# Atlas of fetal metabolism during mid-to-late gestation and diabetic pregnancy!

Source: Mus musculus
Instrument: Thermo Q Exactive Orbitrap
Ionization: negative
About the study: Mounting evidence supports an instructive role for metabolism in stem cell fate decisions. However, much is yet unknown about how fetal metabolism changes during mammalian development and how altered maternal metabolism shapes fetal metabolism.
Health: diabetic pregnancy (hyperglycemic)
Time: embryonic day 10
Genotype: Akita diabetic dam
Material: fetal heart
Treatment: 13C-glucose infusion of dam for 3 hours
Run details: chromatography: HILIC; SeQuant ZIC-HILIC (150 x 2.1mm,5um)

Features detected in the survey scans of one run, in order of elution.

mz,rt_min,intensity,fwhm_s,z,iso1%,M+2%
366.843,15.19,1.1e4,34,-,-,-
222.914,15.25,2.1e5,90,-,-,-
180.957,15.25,1.5e5,132,-,-,-
182.937,15.25,9.4e4,55,-,-,-
182.980,15.25,3.2e4,38,-,-,-
344.853,15.25,2.8e4,52,-,-,-
260.923,15.25,2.7e4,38,-,-,-
342.872,15.25,2.7e4,38,-,-,-
184.934,15.25,2.6e4,65,-,-,-
460.842,15.25,2.3e4,41,-,-,-
410.824,15.25,1.9e4,41,-,-,-
320.890,15.25,1.9e4,34,-,-,-
234.932,15.25,1.9e4,122,-,-,-
215.047,15.25,1.8e4,161,-,-,-
304.860,15.25,1.5e4,83,-,-,-
322.871,15.25,1.4e4,73,-,-,-
323.874,15.25,1.4e4,27,-,-,-
327.985,15.25,1.4e4,52,-,-,-
356.001,15.25,1.2e4,48,-,-,-
396.845,15.25,1.2e4,27,-,-,-
322.862,15.25,1.1e4,123,-,-,-
204.912,15.31,2.2e5,51,-,-,-
290.029,15.31,5.5e4,136,-,-,-
288.886,15.31,5.5e4,51,-,-,-
189.958,15.31,2.4e4,76,-,-,-
276.901,15.31,2.3e4,79,-,-,-
156.951,15.31,2.3e4,55,-,-,-
520.808,15.31,1.7e4,52,-,-,-
229.950,15.31,1.7e4,44,-,-,-
246.904,15.31,1.5e4,34,-,-,-
127.075,15.31,1.2e4,286,-,-,-
258.947,15.31,1.1e4,45,-,-,-
194.952,15.36,1.0e5,108,-,-,-
262.908,15.36,8.2e4,51,-,-,-
294.911,15.36,3.8e4,55,-,-,-
206.937,15.36,3.0e4,72,-,-,-
442.831,15.36,2.2e4,31,-,-,-
332.873,15.36,2.0e4,31,-,-,-
258.004,15.36,1.7e4,17,-,-,-
450.816,15.36,1.7e4,31,-,-,-
